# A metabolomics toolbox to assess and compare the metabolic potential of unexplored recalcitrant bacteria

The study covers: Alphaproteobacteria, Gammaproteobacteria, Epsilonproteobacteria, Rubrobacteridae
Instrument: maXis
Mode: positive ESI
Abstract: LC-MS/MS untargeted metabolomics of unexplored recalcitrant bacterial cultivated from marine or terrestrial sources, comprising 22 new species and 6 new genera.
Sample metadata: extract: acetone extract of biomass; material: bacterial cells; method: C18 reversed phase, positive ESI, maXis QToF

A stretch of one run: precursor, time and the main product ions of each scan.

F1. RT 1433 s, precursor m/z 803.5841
138.1018, Intensität 1;
463.2515, Intensität 1;
803.5836, Intensität 100

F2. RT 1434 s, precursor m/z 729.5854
685.4333, Intensität 1;
686.4368, Intensität 7;
687.4404, Intensität 2;
695.4606, Intensität 2;
695.9633, Intensität 2;
696.4645, Intensität 1;
729.5831, Intensität 100

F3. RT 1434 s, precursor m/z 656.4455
624.4204, Intensität 1;
654.4597, Intensität 3;
656.4460, Intensität 100

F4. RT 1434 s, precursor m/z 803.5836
463.2505, Intensität 1;
803.5842, Intensität 100

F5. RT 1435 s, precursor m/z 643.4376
309.2805, Intensität 2;
612.4175, Intensität 1;
640.9557, Intensität 2;
641.4602, Intensität 9;
641.4943, Intensität 16;
641.5272, Intensität 3;
643.4384, Intensität 100

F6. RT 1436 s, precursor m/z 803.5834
463.2507, Intensität 1;
803.5837, Intensität 100

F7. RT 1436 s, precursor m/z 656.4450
624.4199, Intensität 1;
654.4586, Intensität 5;
656.4456, Intensität 100

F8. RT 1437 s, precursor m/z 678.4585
602.3813, Intensität 1;
610.3784, Intensität 1;
646.4331, Intensität 2;
646.9351, Intensität 1;
647.4387, Intensität 1;
676.4731, Intensität 6;
678.4589, Intensität 100

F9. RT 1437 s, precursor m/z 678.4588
602.3815, Intensität 1;
610.3779, Intensität 1;
646.4332, Intensität 1;
646.9343, Intensität 1;
676.4733, Intensität 5;
678.4588, Intensität 100

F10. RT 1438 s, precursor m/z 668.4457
309.2792, Intensität 1;
634.4318, Intensität 2;
634.9324, Intensität 1;
665.4536, Intensität 1;
665.9534, Intensität 25;
666.4554, Intensität 19;
668.4463, Intensität 100

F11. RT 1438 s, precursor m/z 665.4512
309.2802, Intensität 1;
325.2752, Intensität 1;
597.8946, Intensität 1;
633.4244, Intensität 1;
633.9261, Intensität 1;
634.4350, Intensität 2;
634.9363, Intensität 1;
662.9703, Intensität 2;
663.4679, Intensität 3;
663.9413, Intensität 1;
665.4519, Intensität 100

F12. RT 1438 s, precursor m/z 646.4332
610.4323, Intensität 1;
643.9408, Intensität 2;
644.4402, Intensität 1;
646.4333, Intensität 100

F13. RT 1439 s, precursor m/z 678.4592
646.4326, Intensität 1;
646.9352, Intensität 1;
676.4730, Intensität 3;
678.4589, Intensität 100

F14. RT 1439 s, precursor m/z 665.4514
309.2790, Intensität 1;
325.2745, Intensität 1;
632.4458, Intensität 1;
633.4245, Intensität 1;
634.4327, Intensität 1;
662.9677, Intensität 1;
663.4658, Intensität 3;
663.9377, Intensität 1;
665.4516, Intensität 100

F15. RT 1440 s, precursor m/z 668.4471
309.2792, Intensität 1;
665.9526, Intensität 40;
666.4542, Intensität 23;
668.4451, Intensität 100

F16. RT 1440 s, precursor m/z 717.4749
637.4003, Intensität 1;
645.4022, Intensität 1;
645.9018, Intensität 1;
646.4040, Intensität 1;
665.4527, Intensität 1;
683.4763, Intensität 2;
683.9809, Intensität 2;
684.4820, Intensität 1;
714.9866, Intensität 1;
715.4712, Intensität 1;
715.5651, Intensität 2;
717.4750, Intensität 100

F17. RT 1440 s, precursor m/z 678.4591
646.4332, Intensität 1;
646.9350, Intensität 1;
676.4736, Intensität 4;
678.4592, Intensität 100

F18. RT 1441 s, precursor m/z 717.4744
637.3999, Intensität 3;
637.9023, Intensität 2;
645.3974, Intensität 3;
645.8989, Intensität 2;
665.4479, Intensität 1;
683.4807, Intensität 2;
683.9801, Intensität 2;
684.4796, Intensität 1;
714.9911, Intensität 3;
715.4821, Intensität 2;
715.5658, Intensität 3;
715.9669, Intensität 1;
717.4744, Intensität 100

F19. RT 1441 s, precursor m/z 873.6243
507.2783, Intensität 1;
579.2936, Intensität 1;
678.4527, Intensität 1;
678.9611, Intensität 1;
803.5839, Intensität 1;
804.5826, Intensität 1;
871.5743, Intensität 1;
871.6489, Intensität 1;
873.6254, Intensität 100

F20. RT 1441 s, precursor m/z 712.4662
637.4007, Intensität 3;
645.3950, Intensität 4;
646.4337, Intensität 3;
676.4749, Intensität 2;
676.9740, Intensität 2;
677.4500, Intensität 5;
677.9523, Intensität 3;
678.4587, Intensität 62;
678.9599, Intensität 49;
679.4618, Intensität 24;
679.9626, Intensität 6;
680.4673, Intensität 2;
709.9781, Intensität 4;
710.4805, Intensität 6;
712.4716, Intensität 100

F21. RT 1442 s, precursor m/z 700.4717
624.3967, Intensität 1;
624.8951, Intensität 1;
632.3932, Intensität 2;
632.8967, Intensität 1;
658.4104, Intensität 1;
665.4511, Intensität 2;
665.9524, Intensität 1;
666.4540, Intensität 1;
668.4463, Intensität 5;
668.9490, Intensität 3;
669.4508, Intensität 2;
669.9553, Intensität 1;
698.4851, Intensität 9;
700.4724, Intensität 100

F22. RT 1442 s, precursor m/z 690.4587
309.2787, Intensität 1;
655.4391, Intensität 1;
655.9423, Intensität 1;
656.4467, Intensität 3;
656.9505, Intensität 2;
657.4505, Intensität 1;
687.4649, Intensität 1;
687.9673, Intensität 13;
688.4686, Intensität 10;
690.4603, Intensität 100

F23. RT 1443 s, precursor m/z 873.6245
507.2762, Intensität 1;
579.2986, Intensität 1;
803.5846, Intensität 1;
871.5756, Intensität 1;
871.6470, Intensität 1;
873.6262, Intensität 100

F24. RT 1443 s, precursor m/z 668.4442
632.9469, Intensität 1;
634.4323, Intensität 1;
665.7867, Intensität 1;
665.9529, Intensität 4;
666.1172, Intensität 1;
666.4536, Intensität 3;
668.4462, Intensität 100

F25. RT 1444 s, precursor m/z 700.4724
624.3970, Intensität 1;
632.3914, Intensität 1;
668.4463, Intensität 1;
668.9476, Intensität 1;
669.4532, Intensität 1;
698.4859, Intensität 4;
698.5615, Intensität 1;
698.9591, Intensität 1;
700.4724, Intensität 100

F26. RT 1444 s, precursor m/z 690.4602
656.4459, Intensität 2;
656.9488, Intensität 2;
687.4624, Intensität 1;
687.9664, Intensität 36;
688.4683, Intensität 26;
690.4598, Intensität 100

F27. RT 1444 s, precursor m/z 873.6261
226.9522, Intensität 1;
507.2771, Intensität 1;
700.9745, Intensität 1;
871.5691, Intensität 1;
871.6467, Intensität 1;
873.6276, Intensität 100

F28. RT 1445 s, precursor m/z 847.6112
507.2765, Intensität 1;
811.0410, Intensität 1;
845.6631, Intensität 1;
847.6105, Intensität 100

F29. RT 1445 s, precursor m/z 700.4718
668.4448, Intensität 1;
698.4855, Intensität 3;
698.5590, Intensität 1;
700.4720, Intensität 100

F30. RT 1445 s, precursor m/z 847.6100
507.2748, Intensität 1;
847.6093, Intensität 100
